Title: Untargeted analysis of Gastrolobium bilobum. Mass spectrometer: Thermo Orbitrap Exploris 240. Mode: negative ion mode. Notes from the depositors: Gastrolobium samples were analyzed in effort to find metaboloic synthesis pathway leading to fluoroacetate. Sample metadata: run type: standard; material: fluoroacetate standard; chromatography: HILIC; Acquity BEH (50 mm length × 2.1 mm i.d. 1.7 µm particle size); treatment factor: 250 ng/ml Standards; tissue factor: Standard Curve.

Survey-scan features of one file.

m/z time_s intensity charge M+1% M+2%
257.8566 64 2.5e4 - - -
227.0586 65 4.8e4 - - -
316.9480 65 3.3e4 - - -
172.9470 65 2.9e4 - - -
90.0277 65 2.9e4 - - -
203.9368 65 2.9e4 - - -
82.0285 65 2.8e4 - - -
103.0037 65 7.2e4 - - -
217.1194 65 2.9e4 - - -
289.8905 65 2.8e4 - - -
228.9867 65 2.6e4 - - -
180.8998 65 2.5e4 - - -
100.9260 65 2.5e4 - - -
316.9207 65 2.9e4 - - -
172.9580 65 2.9e4 - - -
159.8868 65 2.8e4 - - -
333.8994 65 2.5e4 - - -
122.0234 65 3.2e4 - - -
332.8834 65 2.4e4 - - -
227.0547 66 4.5e4 - - -
79.0176 66 3.6e4 - - -
185.9474 66 2.4e4 - - -
269.1313 66 4.2e4 - - -
155.8741 66 3.4e4 - - -
163.9857 66 3.0e4 - - -
257.8566 66 2.6e4 - - -
187.9813 66 3.7e4 - - -
147.0187 66 2.9e4 - - -
199.0067 66 2.5e4 - - -
157.8719 67 2.9e4 - - -
234.0344 67 2.5e4 - - -
265.9120 67 4.4e4 - - -
227.0605 67 3.3e4 - - -
165.0190 67 3.2e4 - - -
332.8952 67 4.0e4 - - -
202.9289 67 3.8e4 - - -
332.9221 67 2.5e4 - - -
216.0878 67 2.9e4 - - -
299.8199 67 2.4e4 - - -
249.9222 67 6.1e4 - - -
247.9175 67 4.8e4 - - -
115.0037 67 3.4e4 - - -
221.8748 67 2.6e4 - - -
242.1763 67 2.4e4 - - -
196.8532 68 6.7e4 - - -
238.8932 68 3.7e4 - - -
328.8103 68 2.6e4 - - -
175.9812 68 6.6e4 - - -
163.9857 68 3.1e4 - - -
298.9149 68 2.8e4 - - -
225.9781 68 2.9e4 - - -
204.0691 68 2.6e4 - - -
247.9600 69 7.7e4 - - -
304.0860 69 3.8e4 - - -
121.0394 69 2.9e4 - - -
162.9137 69 2.9e4 - - -
134.0347 69 2.8e4 - - -
173.0455 69 2.6e4 - - -
229.0015 69 2.6e4 - - -
153.8686 69 8.1e4 - - -
216.8807 69 3.4e4 - - -
102.9378 69 3.2e4 - - -
257.8566 69 2.8e4 - - -
155.8657 69 4.9e4 - - -
234.0343 69 3.3e4 - - -
316.9208 69 3.1e4 - - -
174.8871 69 2.5e4 - - -
297.8230 69 3.0e4 - - -
159.8868 69 3.0e4 - - -
187.8610 69 1.5e5 - - -
197.8522 69 8.8e4 - - -
147.9630 69 3.9e4 - - -
124.9840 69 2.1e5 - - -
245.8947 69 7.7e4 - - -
198.8507 69 3.6e4 - - -
241.8990 69 3.1e4 - - -
145.0394 69 3.0e4 - - -
197.8080 69 3.0e4 - - -
243.8993 70 1.7e5 - - -
236.8307 70 2.9e4 - - -
148.9702 70 4.9e4 - - -
246.9274 70 2.9e4 - - -
150.8896 70 2.7e4 - - -
214.8799 70 8.7e4 - - -
237.9496 70 7.2e4 - - -
118.9268 70 2.8e4 - - -
184.0324 70 4.3e4 - - -
204.9318 70 3.9e4 - - -
201.9970 70 2.7e4 - - -
194.8557 70 7.7e4 - - -
199.8502 70 5.4e4 - - -
227.0603 70 4.0e4 - - -
315.8336 70 3.9e4 - - -
224.9088 70 2.9e4 - - -
333.8995 70 2.5e4 - - -
289.9018 70 3.3e4 - - -
130.9923 70 2.6e4 - - -
189.8579 70 8.5e4 - - -
333.9380 70 3.0e4 - - -
195.8553 71 7.3e4 - - -
